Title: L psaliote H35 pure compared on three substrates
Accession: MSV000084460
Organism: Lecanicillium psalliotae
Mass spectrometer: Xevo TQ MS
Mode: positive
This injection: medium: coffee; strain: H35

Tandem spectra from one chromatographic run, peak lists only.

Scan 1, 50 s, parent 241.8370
mz,intensity
85.944,457
93.036,582
100.932,596
102.094,488
156.998,999
157.990,408
158.977,743
159.948,737
160.973,529
171.042,789
171.971,441
181.973,462
183.932,737
200.078,626
200.972,412
200.990,768
201.034,415
201.958,473
202.035,550
210.967,582
223.144,940
226.033,503

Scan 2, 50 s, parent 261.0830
mz,intensity
137.965,600
148.986,375
151.922,318
162.876,302
167.079,380
169.975,430
177.931,305
178.980,848
179.947,311
180.997,355
181.951,426
199.108,358
203.017,575
221.995,999
222.008,330
222.983,344
224.002,369
225.870,327
232.088,364
241.109,597
244.098,443
245.226,675

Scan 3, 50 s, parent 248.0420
mz,intensity
116.965,172
137.066,144
155.030,110
158.973,78
165.959,999
166.947,144
166.969,154
166.981,111
182.991,81
183.971,209
188.905,85
189.962,101
192.981,181
206.980,340
207.970,191
207.991,78
208.011,99
211.081,114
229.102,100
230.086,149
238.901,88
239.888,97

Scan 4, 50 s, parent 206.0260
mz,intensity
109.055,304
119.944,204
122.023,274
126.949,909
138.963,592
144.960,202
146.055,313
160.076,595
162.085,252
164.071,436
164.977,488
165.092,184
165.956,306
166.961,424
167.970,317
167.984,359
188.037,436
188.071,999
189.044,281
190.079,271
190.995,232
192.066,499

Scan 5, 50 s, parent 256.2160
mz,intensity
95.971,93
130.929,98
132.942,385
139.985,115
148.933,212
168.961,94
173.971,193
174.937,282
176.932,999
179.967,156
182.972,98
184.972,102
198.971,92
203.041,127
213.974,110
213.990,94
213.999,179
215.957,116
216.980,132
217.955,695
229.127,91
239.076,102

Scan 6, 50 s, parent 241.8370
mz,intensity
100.935,615
136.077,366
136.931,402
138.983,545
142.972,434
156.010,359
157.879,746
166.995,999
171.076,493
177.964,556
182.162,375
182.990,419
186.929,574
194.091,362
199.069,398
200.037,850
201.018,483
204.932,359
205.055,529
216.189,755
224.049,502
232.986,448

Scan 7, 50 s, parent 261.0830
mz,intensity
140.877,436
150.063,566
158.924,454
165.125,637
178.965,506
179.000,469
180.993,446
181.965,484
192.093,429
200.115,509
201.888,543
202.964,425
207.108,615
219.090,432
219.956,999
221.993,979
222.982,764
223.989,418
231.020,454
245.083,487
245.226,507
246.090,476

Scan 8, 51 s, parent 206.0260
mz,intensity
105.072,167
122.972,181
126.947,999
136.082,209
144.955,193
146.971,194
148.077,178
160.076,284
160.989,249
164.071,219
164.083,157
164.978,462
165.952,172
167.977,465
168.025,220
178.082,445
178.093,215
188.071,494
190.087,294
191.075,187
192.054,179
192.064,464

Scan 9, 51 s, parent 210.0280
mz,intensity
109.051,171
123.998,196
125.992,246
126.946,632
127.948,290
131.924,365
131.936,185
144.959,228
148.997,213
152.038,177
152.070,275
164.072,272
165.059,206
167.977,482
168.977,185
171.021,333
183.949,194
192.069,999
192.090,174
193.073,472
194.084,323
194.954,234

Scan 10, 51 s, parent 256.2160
mz,intensity
114.057,120
132.945,219
148.928,152
149.999,135
154.974,210
166.075,142
170.013,230
173.966,417
174.022,127
174.934,256
176.928,999
176.959,230
177.940,193
195.990,133
196.005,171
211.013,162
213.976,256
217.955,633
217.965,208
217.986,200
227.149,146
238.035,151

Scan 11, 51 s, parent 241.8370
mz,intensity
100.929,884
118.035,588
132.955,458
139.978,887
140.028,496
142.906,663
148.039,475
157.995,478
160.953,771
180.049,539
181.106,442
182.902,501
186.035,512
195.088,690
199.984,593
200.001,853
200.987,999
202.991,803
203.935,496
204.004,679
224.062,507
225.052,641

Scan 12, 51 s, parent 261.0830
mz,intensity
107.048,410
108.957,457
129.963,361
150.970,562
151.044,453
167.035,379
177.931,448
178.958,604
179.954,548
180.994,507
181.959,917
189.163,402
196.993,406
201.868,457
217.050,363
219.983,343
220.976,999
223.904,343
229.022,348
242.984,461
244.058,742
261.086,500

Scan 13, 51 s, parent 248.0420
mz,intensity
138.008,155
149.909,131
165.959,999
166.941,156
166.974,337
167.100,155
171.119,141
182.972,158
183.971,139
185.062,143
188.909,167
189.032,132
191.080,169
192.982,328
202.048,180
206.914,197
206.984,186
208.990,161
210.036,157
210.989,133
211.061,130
223.053,139

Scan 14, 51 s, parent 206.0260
mz,intensity
70.066,136
109.054,127
119.982,147
126.949,999
132.082,198
133.077,125
134.059,328
146.061,471
146.969,137
160.074,228
162.057,233
162.095,219
164.072,415
164.977,124
165.958,336
166.959,264
167.974,622
188.061,218
188.074,530
191.089,125
192.072,203
192.100,148

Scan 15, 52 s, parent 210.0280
mz,intensity
85.945,257
110.014,235
112.047,182
119.050,206
126.948,999
131.932,320
131.946,239
132.082,219
144.960,235
150.053,268
152.071,501
164.069,663
166.076,256
167.973,442
168.065,201
176.074,225
179.102,192
182.083,207
186.037,225
192.068,544
193.074,242
194.077,398

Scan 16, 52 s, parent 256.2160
mz,intensity
130.922,124
137.033,311
137.966,177
141.954,137
143.952,126
148.940,133
170.990,174
171.010,146
172.005,162
173.962,159
175.010,146
176.928,762
177.009,129
185.990,356
209.997,351
215.990,149
217.956,999
217.993,174
218.004,127
223.067,149
230.070,213
238.136,170

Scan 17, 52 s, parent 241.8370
mz,intensity
84.959,623
91.058,419
102.091,617
113.962,516
115.945,478
131.949,424
155.979,440
159.992,634
167.088,638
173.986,623
177.035,467
181.989,419
183.032,430
183.938,596
184.019,999
197.100,451
199.983,565
201.080,454
202.965,623
203.122,419
206.087,773
222.940,752

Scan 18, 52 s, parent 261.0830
mz,intensity
119.054,429
163.002,428
172.990,695
177.974,478
178.965,687
179.018,488
180.981,999
181.957,834
193.980,695
198.108,502
202.091,746
203.089,539
218.995,458
219.029,479
219.983,404
220.000,520
220.045,419
221.979,477
221.996,505
222.023,434
222.994,428
246.083,836

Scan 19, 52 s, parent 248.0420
mz,intensity
137.965,369
164.962,266
165.955,999
183.969,378
185.964,332
188.062,283
188.911,494
191.184,268
192.980,312
195.114,241
204.105,245
205.984,273
206.917,489
206.981,273
207.985,630
208.002,295
208.981,237
208.999,295
210.985,390
215.014,481
218.992,257
232.089,280

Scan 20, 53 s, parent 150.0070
mz,intensity
89.939,119
92.051,161
104.050,283
106.069,193
107.032,112
108.042,283
109.056,131
111.967,247
112.037,129
121.026,369
121.081,185
122.030,139
122.059,745
132.079,163
133.049,116
134.062,315
135.027,182
135.037,120
135.051,117
135.069,199
136.039,999
136.059,117

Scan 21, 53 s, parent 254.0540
mz,intensity
124.042,329
127.023,356
128.000,423
142.907,570
148.912,770
148.992,472
154.980,521
166.958,320
168.048,378
170.976,670
172.173,320
172.860,454
175.977,356
180.983,450
190.964,329
211.984,334
212.993,650
213.028,459
214.981,999
219.213,481
236.093,902
238.067,459

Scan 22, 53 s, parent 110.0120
mz,intensity
55.032,780
81.054,464
81.063,171
94.028,999
95.036,179
108.040,381

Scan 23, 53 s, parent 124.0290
mz,intensity
68.047,186
83.054,115
96.006,173
96.081,134
98.062,147
108.046,611
109.053,999
118.882,136
122.063,175

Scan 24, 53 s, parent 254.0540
mz,intensity
137.960,436
146.986,354
154.978,386
168.009,377
168.972,925
169.003,595
170.007,372
170.989,504
171.948,372
172.009,477
188.995,363
195.913,495
197.961,504
198.969,835
211.002,371
213.032,881
214.004,343
214.135,599
215.001,522
218.077,500
222.072,472
236.094,999

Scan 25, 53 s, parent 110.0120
mz,intensity
81.047,874
92.034,999
92.055,328
95.875,796

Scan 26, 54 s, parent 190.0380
mz,intensity
98.958,266
108.947,320
109.949,790
113.937,377
126.947,267
146.054,915
148.075,999
148.981,279
149.025,636
150.056,271
150.074,806
162.094,399
171.019,365
172.079,467
173.037,305
173.057,403
174.058,471
174.091,358
175.066,995
176.032,607
176.066,485
176.077,976

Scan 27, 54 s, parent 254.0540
mz,intensity
82.039,379
126.983,587
134.096,384
136.058,786
155.979,529
156.983,379
165.983,750
166.998,494
172.011,477
172.035,422
185.004,563
194.080,582
194.967,413
195.005,612
211.016,493
213.016,999
213.997,422
215.003,529
234.896,646
236.095,808
237.177,529
239.919,544

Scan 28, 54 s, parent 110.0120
mz,intensity
82.033,462
83.058,999

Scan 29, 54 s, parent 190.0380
mz,intensity
81.956,435
98.958,481
106.961,426
109.052,598
109.947,915
127.023,309
130.067,351
134.066,322
139.983,460
146.062,347
147.060,303
150.074,771
161.026,338
162.094,661
164.069,999
171.019,351
172.021,292
172.064,396
174.094,343
175.031,364
175.052,751
176.071,355

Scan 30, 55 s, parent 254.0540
mz,intensity
127.987,971
134.057,407
142.062,397
150.090,676
154.008,432
155.973,519
166.982,473
170.966,444
174.942,508
181.002,488
192.066,478
195.913,407
196.911,487
197.106,394
197.970,448
208.102,863
213.091,615
213.988,999
217.022,432
218.081,407
237.028,463
239.988,427

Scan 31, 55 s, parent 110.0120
mz,intensity
68.043,337
82.060,213
82.068,999
83.053,449
93.054,163
94.050,898
94.963,135

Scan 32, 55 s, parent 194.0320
mz,intensity
72.938,180
108.043,132
111.983,170
113.960,280
113.969,230
114.948,243
120.985,142
125.071,185
136.080,261
138.066,999
146.058,189
148.074,332
150.053,263
152.076,195
154.965,270
155.972,334
166.091,130
167.088,120
176.036,155
176.070,477
178.085,348
179.084,184

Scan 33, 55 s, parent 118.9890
mz,intensity
59.073,410
91.042,352
92.023,467
92.052,999
93.051,474
94.061,427
94.068,190
96.048,431
107.076,374
110.053,148
110.064,533
117.055,122

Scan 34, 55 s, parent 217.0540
mz,intensity
113.036,178
123.119,202
135.924,190
141.010,999
142.907,180
159.016,248
159.943,180
163.072,233
172.044,185
174.085,403
174.985,195
176.988,206
178.053,202
179.111,207
183.932,265
192.111,166
199.091,216
201.036,559
201.047,971
201.078,495
202.050,348
202.077,475

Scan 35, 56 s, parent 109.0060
mz,intensity
81.056,999
92.050,332
94.030,474
106.978,100

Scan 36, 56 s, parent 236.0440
mz,intensity
134.062,479
136.085,329
148.976,437
154.979,803
156.962,348
156.977,347
162.058,472
164.952,458
179.106,972
190.874,315
192.103,999
193.935,497
195.021,312
195.932,341
196.987,310
197.979,483
198.964,325
218.083,334
219.082,416
220.101,351
220.119,365
221.135,388

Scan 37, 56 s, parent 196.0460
mz,intensity
72.936,135
96.961,221
110.075,168
113.961,209
113.969,211
116.977,146
136.970,218
137.017,156
138.065,999
139.070,168
149.078,187
153.071,160
154.972,205
155.973,229
158.962,170
160.083,176
163.089,183
168.067,158
178.091,251
180.068,203
181.018,296
181.057,220

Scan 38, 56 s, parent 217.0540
mz,intensity
85.067,148
137.919,190
141.011,613
158.884,212
173.066,309
175.052,143
176.072,152
177.980,163
179.990,207
180.092,254
182.015,152
183.935,338
184.098,157
184.965,163
190.060,298
199.105,146
201.037,215
201.049,999
201.077,337
202.046,315
204.993,150
205.085,192

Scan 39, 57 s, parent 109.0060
mz,intensity
65.042,783
82.037,420
94.026,495
94.041,999

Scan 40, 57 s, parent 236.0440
mz,intensity
67.932,705
133.054,605
153.988,351
154.979,390
155.972,802
156.960,458
164.072,773
172.992,393
179.104,393
191.081,458
192.102,532
193.933,730
193.990,508
194.951,644
195.001,333
195.943,326
195.987,321
196.010,999
196.987,386
197.980,319
220.094,651
222.077,451

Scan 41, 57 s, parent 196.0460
mz,intensity
72.937,382
95.061,220
112.042,172
113.969,172
114.948,762
115.061,182
138.058,282
138.070,999
139.064,192
150.046,192
154.964,375
155.021,187
155.967,252
155.976,270
156.964,190
170.100,203
177.030,256
178.082,980
180.067,197
181.021,173
181.093,257
196.045,474

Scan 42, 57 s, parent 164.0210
mz,intensity
83.928,115
84.939,41
89.043,39
108.046,129
117.047,48
118.045,35
118.064,64
122.983,41
123.087,41
124.963,49
136.076,999
137.075,52
137.083,49
145.033,45
145.042,42
147.009,51
147.073,38
148.037,198
148.075,128
149.023,38
150.056,92
162.059,42

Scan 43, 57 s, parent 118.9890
mz,intensity
65.042,999
92.021,887
92.029,858
92.051,634
93.031,319
94.069,627
102.042,219
110.059,776

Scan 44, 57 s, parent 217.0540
mz,intensity
78.041,211
133.923,189
136.972,206
141.010,999
146.095,243
155.065,271
165.049,194
173.021,189
174.097,228
175.092,216
175.106,189
176.066,370
176.987,219
178.986,201
179.088,320
197.997,238
201.044,807
201.055,374
201.076,356
202.055,200
203.032,278
217.052,412

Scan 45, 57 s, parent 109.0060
mz,intensity
69.029,766
72.937,999
81.062,608

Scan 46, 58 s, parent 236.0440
mz,intensity
150.056,539
151.975,500
152.964,481
153.911,438
154.977,676
155.976,524
156.957,999
172.985,426
179.036,561
192.095,417
193.932,585
195.001,429
195.043,399
195.926,416
195.937,690
196.005,546
197.983,398
206.082,387
218.077,838
220.083,782
220.101,430
222.069,524

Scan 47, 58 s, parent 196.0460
mz,intensity
72.937,221
96.961,238
106.991,389
111.985,183
113.965,689
114.947,572
114.982,165
117.934,422
136.074,230
138.065,999
139.060,235
150.055,179
152.969,200
154.966,210
155.975,663
156.017,203
156.974,229
157.006,166
178.082,290
181.014,453
181.097,271
196.046,957

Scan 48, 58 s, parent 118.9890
mz,intensity
65.038,174
92.022,798
92.049,438
93.058,541
104.046,999
104.054,429
110.066,215

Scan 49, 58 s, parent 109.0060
mz,intensity
80.048,932
91.050,448
93.054,999

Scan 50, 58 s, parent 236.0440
mz,intensity
151.007,553
151.981,695
153.000,746
153.960,518
153.996,631
155.976,632
156.959,618
176.074,549
192.064,479
192.095,957
192.110,618
193.927,641
193.937,644
194.074,497
195.020,516
195.086,497
196.002,846
196.021,862
196.062,797
197.978,999
218.086,488
220.096,944

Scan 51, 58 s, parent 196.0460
mz,intensity
72.936,136
96.955,196
106.991,240
110.978,203
111.985,175
113.941,371
113.964,496
114.947,486
123.073,143
138.068,999
139.979,154
149.074,151
150.087,140
153.033,145
154.968,240
155.978,445
156.985,149
162.096,165
178.086,448
179.034,350
180.069,308
181.069,160

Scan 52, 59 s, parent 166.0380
mz,intensity
88.974,141
96.961,999
120.040,171
122.061,394
123.057,168
124.038,112
124.959,236
126.055,114
126.956,254
128.950,572
133.021,142
135.108,133
137.075,426
147.057,235
148.040,179
148.059,173
148.079,202
149.021,207
149.043,144
150.057,757
152.036,302
156.013,123

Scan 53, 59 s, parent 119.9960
mz,intensity
68.011,297
78.031,891
92.051,196
94.064,436
94.072,121
109.053,999
118.063,669
118.074,304

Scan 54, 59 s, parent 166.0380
mz,intensity
94.965,175
96.953,139
96.961,915
108.043,377
111.054,130
114.973,144
120.047,158
122.063,311
124.043,367
124.077,127
126.052,123
128.950,582
132.081,201
133.085,168
137.070,240
138.066,286
147.059,186
148.041,171
148.074,143
149.024,219
150.018,176
150.056,999

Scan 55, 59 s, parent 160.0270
mz,intensity
105.040,133
107.048,64
117.036,331
118.033,52
119.034,161
119.088,51
120.046,94
120.089,60
120.975,217
121.074,85
122.053,61
130.998,54
132.079,60
133.074,118
134.059,52
134.075,62
135.043,50
135.085,152
136.076,999
142.901,154
145.029,299
146.067,127

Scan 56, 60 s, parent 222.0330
mz,intensity
97.969,999
98.972,127
113.963,159
124.055,111
136.078,119
137.966,223
138.981,165
140.962,146
140.992,103
141.941,104
141.958,336
142.907,230
164.069,173
176.078,105
181.994,139
183.019,154
183.929,219
183.942,148
183.968,109
184.024,137
206.081,346
207.032,238

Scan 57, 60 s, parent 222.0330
mz,intensity
97.969,999
100.933,84
113.965,170
114.968,66
124.892,72
137.966,98
139.982,122
140.964,94
141.933,106
141.959,532
142.906,237
155.071,73
164.066,88
176.074,81
181.990,154
183.934,198
203.053,71
205.055,74
206.083,185
206.150,72
207.021,186
208.038,71

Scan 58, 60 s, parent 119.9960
mz,intensity
79.040,608
92.026,369
92.052,868
94.061,586
96.045,782
102.013,999
105.069,847
106.066,999
107.065,304
109.047,717
112.036,543

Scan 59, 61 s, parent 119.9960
mz,intensity
93.046,531
96.041,999
102.013,285
108.065,946
109.055,963

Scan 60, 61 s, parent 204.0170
mz,intensity
81.030,416
122.955,482
123.963,363
125.018,591
132.083,447
146.972,745
148.067,386
160.061,373
160.075,406
160.184,337
164.973,784
165.066,386
175.046,499
176.069,972
177.089,377
178.084,999
186.056,921
187.088,403
188.067,513
189.073,549
189.094,389
190.121,460
